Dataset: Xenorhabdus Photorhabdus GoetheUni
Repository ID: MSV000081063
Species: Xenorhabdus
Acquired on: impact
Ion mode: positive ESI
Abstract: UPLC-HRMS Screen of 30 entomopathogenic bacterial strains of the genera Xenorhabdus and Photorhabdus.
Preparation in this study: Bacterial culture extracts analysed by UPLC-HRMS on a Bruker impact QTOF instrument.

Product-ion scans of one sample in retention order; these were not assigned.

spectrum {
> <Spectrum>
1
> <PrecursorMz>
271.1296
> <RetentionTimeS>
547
mz=104.0467 int=37
mz=105.0682 int=74
mz=109.1005 int=33
mz=122.0944 int=51
mz=124.1153 int=31
mz=127.0286 int=28
mz=129.9594 int=27
mz=130.0690 int=52
mz=134.0672 int=100
mz=143.0868 int=39
mz=144.0851 int=60
mz=150.0545 int=68
mz=169.1573 int=31
mz=171.1160 int=40
mz=184.9079 int=33
mz=235.2085 int=30
mz=236.2091 int=37
mz=252.2348 int=28
}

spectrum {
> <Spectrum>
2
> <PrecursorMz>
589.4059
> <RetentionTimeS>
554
mz=109.0734 int=26
mz=124.0798 int=24
mz=131.0878 int=19
mz=133.0850 int=100
mz=146.0928 int=20
mz=147.1007 int=31
mz=153.1005 int=23
mz=158.0915 int=29
mz=175.1182 int=26
mz=177.1115 int=43
mz=212.1032 int=33
mz=229.1298 int=79
mz=246.1563 int=30
mz=316.2644 int=28
mz=343.1309 int=36
mz=344.2577 int=81
mz=415.2940 int=22
mz=555.3567 int=19
}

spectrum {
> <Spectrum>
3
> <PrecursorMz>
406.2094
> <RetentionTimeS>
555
mz=157.0834 int=19
mz=291.1104 int=100
mz=292.1128 int=18
mz=406.2085 int=32
}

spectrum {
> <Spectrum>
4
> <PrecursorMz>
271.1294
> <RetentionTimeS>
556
mz=95.0832 int=34
mz=96.0783 int=13
mz=103.0505 int=15
mz=105.0679 int=100
mz=106.0711 int=19
mz=110.9748 int=17
mz=122.0585 int=26
mz=128.0461 int=13
mz=129.0684 int=24
mz=130.0724 int=31
mz=132.0889 int=14
mz=134.0671 int=29
mz=143.0840 int=31
mz=144.0869 int=41
mz=154.0842 int=14
mz=186.9057 int=15
mz=189.1274 int=13
mz=232.2016 int=16
}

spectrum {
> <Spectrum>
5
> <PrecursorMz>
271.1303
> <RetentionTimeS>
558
mz=95.0834 int=19
mz=98.9736 int=41
mz=105.0671 int=77
mz=106.0714 int=76
mz=115.0521 int=16
mz=122.0620 int=22
mz=129.0689 int=40
mz=130.0697 int=43
mz=132.0422 int=26
mz=133.0631 int=37
mz=134.0658 int=100
mz=135.0687 int=17
mz=144.0857 int=36
mz=146.1043 int=19
mz=154.0635 int=22
mz=190.1326 int=33
mz=234.2229 int=17
mz=252.2313 int=22
}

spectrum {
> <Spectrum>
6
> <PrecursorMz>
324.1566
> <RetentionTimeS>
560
mz=95.0836 int=100
mz=96.0876 int=30
mz=97.9673 int=32
mz=113.9613 int=11
mz=123.9831 int=10
mz=126.9673 int=10
mz=130.0631 int=40
mz=131.0003 int=9
mz=131.0662 int=50
mz=132.0428 int=54
mz=133.0475 int=22
mz=146.0600 int=14
mz=158.0602 int=13
mz=159.0651 int=15
mz=228.1374 int=28
mz=229.1417 int=54
mz=250.1204 int=15
mz=324.1569 int=24
}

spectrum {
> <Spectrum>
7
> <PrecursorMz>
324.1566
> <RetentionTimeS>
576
mz=95.0843 int=16
mz=96.0879 int=10
mz=107.0459 int=8
mz=123.0446 int=12
mz=144.0794 int=39
mz=145.0820 int=35
mz=146.0578 int=100
mz=147.0605 int=13
mz=148.0749 int=8
mz=150.0544 int=8
mz=159.1164 int=8
mz=160.0747 int=11
mz=161.0977 int=24
mz=165.0559 int=13
mz=172.0743 int=20
mz=242.1528 int=86
mz=243.1577 int=14
mz=320.2576 int=18
}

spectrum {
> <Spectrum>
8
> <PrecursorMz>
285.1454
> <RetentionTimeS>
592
mz=95.0843 int=93
mz=97.0619 int=24
mz=102.0893 int=33
mz=105.0672 int=50
mz=107.0852 int=34
mz=109.0266 int=22
mz=117.0674 int=36
mz=124.1220 int=25
mz=125.0946 int=33
mz=130.0643 int=100
mz=132.0439 int=50
mz=134.0614 int=22
mz=158.0603 int=25
mz=170.0609 int=42
mz=171.8680 int=27
mz=200.1408 int=46
mz=207.8565 int=24
mz=263.0887 int=25
}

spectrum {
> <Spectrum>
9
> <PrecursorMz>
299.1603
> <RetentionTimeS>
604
mz=95.0837 int=54
mz=97.0619 int=12
mz=97.1010 int=17
mz=121.0996 int=28
mz=125.0956 int=32
mz=131.0844 int=12
mz=137.0585 int=12
mz=137.1275 int=17
mz=139.1104 int=14
mz=140.1139 int=12
mz=144.0768 int=20
mz=153.1253 int=65
mz=161.0936 int=35
mz=162.0981 int=56
mz=176.9948 int=12
mz=204.1107 int=17
mz=222.1225 int=37
mz=299.1609 int=100
}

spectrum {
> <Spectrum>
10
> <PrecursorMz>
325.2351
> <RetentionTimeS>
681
mz=95.0844 int=31
mz=97.0619 int=15
mz=99.1131 int=16
mz=107.0664 int=14
mz=111.0780 int=23
mz=111.1177 int=18
mz=127.1074 int=16
mz=129.1009 int=15
mz=134.9724 int=16
mz=147.0123 int=14
mz=160.0744 int=14
mz=165.9906 int=15
mz=256.2560 int=17
mz=265.2515 int=20
mz=281.1756 int=17
mz=285.1729 int=17
mz=303.1861 int=26
mz=325.2347 int=100
}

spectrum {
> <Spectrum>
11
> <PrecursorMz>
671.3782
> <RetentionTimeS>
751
mz=98.0696 int=5
mz=112.0854 int=20
mz=119.0839 int=17
mz=141.1123 int=100
mz=142.1152 int=6
mz=531.2742 int=16
mz=532.2781 int=4
}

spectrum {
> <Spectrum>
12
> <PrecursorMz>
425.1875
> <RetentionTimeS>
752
mz=98.0689 int=14
mz=101.0609 int=18
mz=109.0984 int=14
mz=130.0495 int=15
mz=133.0848 int=27
mz=141.1101 int=15
mz=171.1353 int=14
mz=177.1108 int=15
mz=186.9480 int=14
mz=187.9753 int=19
mz=205.9876 int=14
mz=296.3350 int=17
mz=301.2072 int=19
mz=311.2937 int=30
mz=313.2735 int=17
mz=313.2927 int=16
mz=353.2659 int=100
mz=354.2684 int=48
}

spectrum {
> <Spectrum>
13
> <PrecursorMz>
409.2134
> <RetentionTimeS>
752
mz=107.0670 int=30
mz=113.1358 int=24
mz=119.0832 int=19
mz=130.0846 int=20
mz=133.0861 int=98
mz=134.0981 int=22
mz=147.0825 int=21
mz=152.0945 int=21
mz=153.0695 int=21
mz=177.1103 int=32
mz=195.1229 int=100
mz=295.2065 int=23
mz=301.1497 int=20
mz=319.2229 int=21
mz=353.2528 int=33
mz=405.3576 int=30
mz=407.2229 int=20
mz=407.3946 int=19
}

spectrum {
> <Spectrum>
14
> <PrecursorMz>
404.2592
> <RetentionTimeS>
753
mz=101.0564 int=5
mz=125.0949 int=5
mz=133.0669 int=7
mz=144.0787 int=4
mz=171.0637 int=4
mz=177.1111 int=7
mz=181.1598 int=5
mz=195.1230 int=20
mz=204.0584 int=6
mz=225.1067 int=6
mz=311.2934 int=100
mz=312.2969 int=50
mz=313.3074 int=6
mz=314.2795 int=7
mz=400.3160 int=6
mz=400.3802 int=25
mz=401.2884 int=7
mz=401.3790 int=14
}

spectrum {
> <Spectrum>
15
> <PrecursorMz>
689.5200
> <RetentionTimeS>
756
mz=239.2366 int=8
mz=313.2730 int=9
mz=353.2657 int=69
mz=354.2692 int=100
mz=355.2719 int=63
mz=356.2747 int=8
mz=359.2441 int=22
mz=359.7460 int=10
mz=360.2433 int=10
mz=524.3832 int=6
mz=524.8851 int=4
}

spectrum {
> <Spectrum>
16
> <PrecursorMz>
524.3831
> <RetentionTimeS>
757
mz=95.0837 int=15
mz=239.2358 int=49
mz=240.1293 int=20
mz=241.0234 int=13
mz=313.2734 int=44
mz=331.2832 int=10
mz=358.2438 int=14
mz=359.2445 int=100
mz=359.7447 int=32
mz=360.2420 int=40
mz=360.7419 int=14
mz=387.2035 int=10
mz=403.2141 int=11
mz=405.2150 int=15
mz=407.2084 int=14
mz=461.2357 int=12
mz=479.2505 int=23
mz=481.2479 int=10
}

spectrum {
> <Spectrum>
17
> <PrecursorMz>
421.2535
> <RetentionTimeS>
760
mz=95.0841 int=5
mz=109.0991 int=7
mz=114.1324 int=4
mz=141.1121 int=4
mz=144.0630 int=4
mz=149.0215 int=62
mz=171.1003 int=4
mz=184.9517 int=6
mz=317.2004 int=4
mz=320.2053 int=4
mz=353.2243 int=5
mz=353.2644 int=100
mz=354.2650 int=14
}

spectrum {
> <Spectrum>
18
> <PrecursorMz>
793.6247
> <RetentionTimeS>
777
mz=129.9853 int=55
mz=135.0031 int=35
mz=140.0666 int=44
mz=207.1594 int=32
mz=221.1779 int=37
mz=226.9505 int=100
mz=250.1774 int=61
mz=265.9632 int=46
mz=278.2081 int=57
mz=283.2617 int=65
mz=313.2095 int=44
mz=349.8851 int=36
mz=353.2650 int=39
mz=408.3082 int=40
mz=441.2965 int=74
mz=449.1927 int=36
mz=456.8342 int=35
mz=548.2136 int=29
}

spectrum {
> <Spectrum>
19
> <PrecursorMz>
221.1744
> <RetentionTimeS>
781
mz=95.0492 int=22
mz=95.0821 int=52
mz=96.9368 int=32
mz=97.0623 int=36
mz=98.9441 int=23
mz=104.9883 int=29
mz=107.0811 int=60
mz=111.0785 int=38
mz=112.9891 int=28
mz=114.9473 int=30
mz=124.1091 int=34
mz=125.9576 int=29
mz=137.9238 int=27
mz=137.9628 int=39
mz=141.9324 int=100
mz=150.1390 int=30
mz=155.9708 int=67
mz=180.1730 int=22
}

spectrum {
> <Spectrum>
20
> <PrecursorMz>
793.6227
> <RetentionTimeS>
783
mz=164.1051 int=6
mz=178.1206 int=8
mz=206.1516 int=10
mz=220.1665 int=10
mz=221.1748 int=100
mz=222.1796 int=14
mz=248.1628 int=5
mz=249.1696 int=5
mz=250.1775 int=87
mz=251.1812 int=10
mz=266.1728 int=22
mz=267.1772 int=6
mz=362.3019 int=10
mz=408.3080 int=9
}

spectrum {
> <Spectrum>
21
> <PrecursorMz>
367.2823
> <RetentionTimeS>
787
mz=109.0970 int=15
mz=119.0837 int=9
mz=137.0900 int=11
mz=140.0763 int=12
mz=146.9787 int=10
mz=154.0742 int=9
mz=159.9685 int=11
mz=169.1039 int=11
mz=182.8903 int=10
mz=184.8890 int=11
mz=191.0154 int=9
mz=206.1312 int=10
mz=216.9012 int=10
mz=255.0848 int=11
mz=329.1910 int=12
mz=330.2794 int=9
mz=339.1939 int=10
mz=367.2802 int=100
}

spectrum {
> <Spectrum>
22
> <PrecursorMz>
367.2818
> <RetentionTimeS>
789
mz=95.0844 int=45
mz=103.0717 int=16
mz=109.0982 int=15
mz=115.9988 int=16
mz=139.0227 int=14
mz=159.9692 int=17
mz=169.0000 int=18
mz=176.9709 int=13
mz=184.8898 int=26
mz=186.8854 int=14
mz=239.1559 int=18
mz=250.1615 int=13
mz=281.0535 int=18
mz=286.0108 int=21
mz=301.2109 int=24
mz=302.2187 int=14
mz=354.3715 int=15
mz=367.2815 int=100
}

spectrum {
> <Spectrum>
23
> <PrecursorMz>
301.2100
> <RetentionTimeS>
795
mz=95.0838 int=33
mz=107.9668 int=35
mz=133.0828 int=39
mz=141.1118 int=43
mz=143.1438 int=19
mz=146.0556 int=30
mz=148.9341 int=27
mz=149.1278 int=19
mz=150.9334 int=25
mz=177.1108 int=21
mz=184.8881 int=77
mz=185.8891 int=21
mz=208.8575 int=25
mz=214.8731 int=29
mz=284.0457 int=27
mz=284.2979 int=28
mz=298.3446 int=100
mz=301.2132 int=48
}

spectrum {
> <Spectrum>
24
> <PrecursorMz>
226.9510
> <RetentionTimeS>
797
mz=95.0830 int=28
mz=96.0772 int=20
mz=96.9354 int=100
mz=114.0915 int=18
mz=114.9466 int=46
mz=116.9679 int=25
mz=117.9774 int=26
mz=118.0384 int=17
mz=118.0667 int=17
mz=124.9438 int=20
mz=126.9647 int=20
mz=130.0637 int=40
mz=132.0457 int=36
mz=137.9628 int=34
mz=144.0780 int=33
mz=159.9447 int=41
mz=166.9777 int=18
mz=186.1411 int=71
}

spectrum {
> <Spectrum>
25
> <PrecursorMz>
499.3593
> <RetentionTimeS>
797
mz=107.9641 int=3
mz=129.9850 int=11
mz=157.0841 int=3
mz=158.9632 int=33
mz=162.9030 int=2
mz=184.8893 int=6
mz=213.0723 int=3
mz=226.9514 int=50
mz=252.8783 int=9
mz=255.9292 int=2
mz=283.1759 int=4
mz=283.2640 int=2
mz=284.2683 int=3
mz=385.2201 int=4
mz=496.5049 int=6
mz=497.3441 int=7
mz=497.5150 int=4
mz=499.3595 int=100
}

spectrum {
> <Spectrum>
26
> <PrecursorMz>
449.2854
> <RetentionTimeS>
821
mz=133.0840 int=6
mz=239.1449 int=4
mz=381.2965 int=100
mz=382.3012 int=24
mz=383.3065 int=5
mz=447.3691 int=5
}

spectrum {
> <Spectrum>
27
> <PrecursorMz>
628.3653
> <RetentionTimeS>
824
mz=119.0838 int=100
mz=129.9871 int=13
mz=130.9901 int=5
mz=135.0014 int=5
mz=158.9619 int=7
mz=197.9760 int=7
mz=218.9180 int=6
mz=225.0942 int=10
mz=226.9534 int=7
mz=268.1309 int=17
mz=373.0973 int=5
mz=381.2989 int=7
mz=415.2567 int=8
mz=461.2414 int=6
mz=462.2389 int=6
mz=579.3110 int=11
mz=624.6285 int=6
mz=625.3013 int=17
}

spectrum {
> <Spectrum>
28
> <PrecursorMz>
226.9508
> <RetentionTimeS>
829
mz=96.9348 int=87
mz=97.9377 int=70
mz=109.9727 int=22
mz=114.9470 int=55
mz=116.9679 int=24
mz=121.0631 int=22
mz=121.9771 int=22
mz=124.9431 int=23
mz=125.9488 int=23
mz=126.9665 int=26
mz=129.9679 int=40
mz=132.9418 int=24
mz=137.9627 int=84
mz=141.9344 int=66
mz=142.9406 int=22
mz=144.0791 int=30
mz=145.0881 int=61
mz=155.9745 int=100
}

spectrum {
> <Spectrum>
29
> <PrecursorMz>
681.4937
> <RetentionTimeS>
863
mz=101.0941 int=12
mz=133.0852 int=24
mz=158.9648 int=16
mz=188.1025 int=12
mz=221.0846 int=20
mz=226.9517 int=100
mz=227.9555 int=11
mz=265.9626 int=11
mz=294.9403 int=12
mz=339.3456 int=25
mz=355.0716 int=30
mz=359.0278 int=15
mz=429.0879 int=66
mz=430.0895 int=16
mz=431.0829 int=16
mz=607.3867 int=14
mz=608.3945 int=14
mz=663.4536 int=25
}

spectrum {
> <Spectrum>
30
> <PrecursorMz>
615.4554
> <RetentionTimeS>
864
mz=117.0900 int=13
mz=133.0852 int=100
mz=144.0767 int=12
mz=155.0976 int=12
mz=177.1123 int=50
mz=188.1023 int=13
mz=199.1249 int=20
mz=221.1373 int=25
mz=226.9514 int=17
mz=232.1292 int=26
mz=243.1518 int=24
mz=265.1647 int=13
mz=415.2524 int=15
mz=606.9449 int=30
mz=607.4426 int=20
mz=609.4162 int=13
mz=609.9250 int=13
mz=615.4583 int=47
}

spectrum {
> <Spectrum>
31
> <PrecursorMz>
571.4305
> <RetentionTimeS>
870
mz=129.9853 int=14
mz=131.9211 int=10
mz=133.0848 int=81
mz=158.9073 int=14
mz=158.9635 int=47
mz=177.1104 int=14
mz=187.0405 int=8
mz=205.1073 int=10
mz=226.9521 int=100
mz=227.9548 int=26
mz=234.8902 int=9
mz=242.9265 int=13
mz=265.1591 int=8
mz=265.9644 int=9
mz=371.2303 int=26
mz=532.3563 int=9
mz=568.5902 int=13
mz=569.4128 int=8
}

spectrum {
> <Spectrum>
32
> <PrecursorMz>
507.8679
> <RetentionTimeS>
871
mz=133.0846 int=51
mz=144.0759 int=9
mz=166.0901 int=29
mz=177.1118 int=35
mz=188.1020 int=16
mz=210.1167 int=11
mz=221.1386 int=10
mz=265.1639 int=9
mz=327.2014 int=9
mz=362.2203 int=12
mz=373.2117 int=17
mz=469.3776 int=100
mz=470.3765 int=19
mz=496.8795 int=25
mz=497.8771 int=9
mz=499.3556 int=26
mz=499.8581 int=19
mz=507.8663 int=16
}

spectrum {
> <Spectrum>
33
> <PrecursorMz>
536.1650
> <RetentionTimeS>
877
mz=129.9865 int=15
mz=147.0639 int=55
mz=149.0435 int=37
mz=221.0844 int=14
mz=226.9512 int=16
mz=239.0938 int=11
mz=265.9623 int=21
mz=281.0509 int=100
mz=282.0513 int=24
mz=283.0497 int=14
mz=299.0621 int=90
mz=300.0620 int=18
mz=301.0580 int=12
mz=326.9662 int=16
mz=344.9773 int=16
mz=415.0353 int=37
mz=416.0372 int=13
mz=503.1087 int=20
}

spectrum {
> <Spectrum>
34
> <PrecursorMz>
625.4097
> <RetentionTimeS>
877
mz=119.0838 int=100
mz=120.0874 int=11
mz=129.9856 int=7
mz=133.0840 int=8
mz=135.0799 int=6
mz=158.9627 int=12
mz=216.9227 int=9
mz=226.9514 int=29
mz=227.9566 int=4
mz=265.1938 int=7
mz=265.9618 int=9
mz=621.3683 int=4
mz=625.4101 int=7
}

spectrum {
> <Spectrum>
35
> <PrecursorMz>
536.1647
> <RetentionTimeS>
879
mz=129.9863 int=31
mz=133.0846 int=14
mz=147.0644 int=36
mz=149.0440 int=43
mz=223.0618 int=14
mz=226.9509 int=27
mz=265.9624 int=30
mz=281.0514 int=100
mz=282.0519 int=27
mz=283.0493 int=19
mz=299.0616 int=70
mz=300.0612 int=17
mz=301.0605 int=13
mz=326.9641 int=14
mz=341.0179 int=13
mz=415.0382 int=31
mz=503.1097 int=18
mz=504.1055 int=12
}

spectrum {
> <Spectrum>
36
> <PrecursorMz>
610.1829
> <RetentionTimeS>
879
mz=147.0648 int=16
mz=149.0436 int=19
mz=221.0841 int=34
mz=226.9507 int=14
mz=239.0950 int=25
mz=265.9625 int=8
mz=266.9977 int=17
mz=281.0508 int=22
mz=282.0501 int=7
mz=283.2634 int=20
mz=284.2671 int=6
mz=285.0092 int=21
mz=299.0616 int=21
mz=355.0698 int=100
mz=356.0710 int=29
mz=357.0678 int=21
mz=415.0363 int=13
mz=610.1805 int=7
}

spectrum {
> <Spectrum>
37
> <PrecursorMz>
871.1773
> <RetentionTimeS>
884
mz=107.9658 int=8
mz=129.9859 int=12
mz=158.9637 int=14
mz=216.9213 int=10
mz=226.9524 int=80
mz=242.9248 int=11
mz=243.9403 int=13
mz=265.9612 int=21
mz=294.9381 int=7
mz=311.2948 int=7
mz=362.9289 int=25
mz=430.9131 int=17
mz=441.3011 int=7
mz=469.9237 int=7
mz=498.8982 int=6
mz=566.8887 int=7
mz=591.4908 int=8
mz=871.1779 int=100
}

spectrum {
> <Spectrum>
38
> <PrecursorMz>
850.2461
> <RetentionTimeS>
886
mz=223.0634 int=31
mz=226.9520 int=8
mz=266.9994 int=14
mz=281.0511 int=24
mz=297.0827 int=14
mz=299.0617 int=20
mz=341.0181 int=19
mz=355.0702 int=100
mz=356.0713 int=30
mz=357.0682 int=19
mz=359.0287 int=16
mz=371.1011 int=65
mz=372.1016 int=24
mz=373.0995 int=12
mz=429.0901 int=25
mz=430.0894 int=10
mz=445.1201 int=24
mz=446.1217 int=12
}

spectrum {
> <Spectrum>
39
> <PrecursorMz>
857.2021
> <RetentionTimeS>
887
mz=224.0647 int=11
mz=226.9515 int=38
mz=281.0526 int=12
mz=341.0205 int=10
mz=355.0700 int=28
mz=356.0694 int=33
mz=357.0678 int=33
mz=358.0667 int=13
mz=361.0248 int=10
mz=362.9264 int=10
mz=371.1006 int=22
mz=372.1004 int=12
mz=373.0975 int=22
mz=429.0872 int=12
mz=431.0900 int=10
mz=447.1160 int=14
mz=855.2058 int=100
mz=857.2049 int=83
}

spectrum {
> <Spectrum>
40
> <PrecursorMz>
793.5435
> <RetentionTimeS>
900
mz=98.0693 int=5
mz=112.0854 int=27
mz=119.0842 int=28
mz=133.0636 int=8
mz=141.1123 int=100
mz=142.1153 int=6
mz=239.2366 int=6
mz=385.2943 int=5
mz=517.3517 int=6
mz=560.3946 int=5
mz=651.4255 int=10
mz=694.4678 int=23
mz=695.4701 int=9
}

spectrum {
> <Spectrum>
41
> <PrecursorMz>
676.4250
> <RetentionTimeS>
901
mz=111.0431 int=2
mz=119.0840 int=18
mz=120.0877 int=6
mz=129.0533 int=1
mz=135.0793 int=3
mz=136.0830 int=1
mz=226.9509 int=2
mz=239.2366 int=5
mz=240.2397 int=4
mz=265.9615 int=1
mz=385.2948 int=2
mz=386.2976 int=3
mz=387.3006 int=3
mz=419.1842 int=2
mz=520.3696 int=1
mz=521.3758 int=2
mz=663.4545 int=1
mz=676.4263 int=100
}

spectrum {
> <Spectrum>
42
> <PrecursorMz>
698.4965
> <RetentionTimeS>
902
mz=95.0840 int=7
mz=111.0422 int=12
mz=119.0843 int=100
mz=120.0882 int=9
mz=135.0794 int=17
mz=158.9636 int=19
mz=226.9514 int=76
mz=239.2370 int=38
mz=240.2397 int=7
mz=311.2941 int=9
mz=362.3383 int=13
mz=362.9258 int=20
mz=385.2941 int=34
mz=386.2989 int=9
mz=430.9157 int=12
mz=501.3592 int=7
mz=519.3680 int=24
mz=698.4974 int=7
}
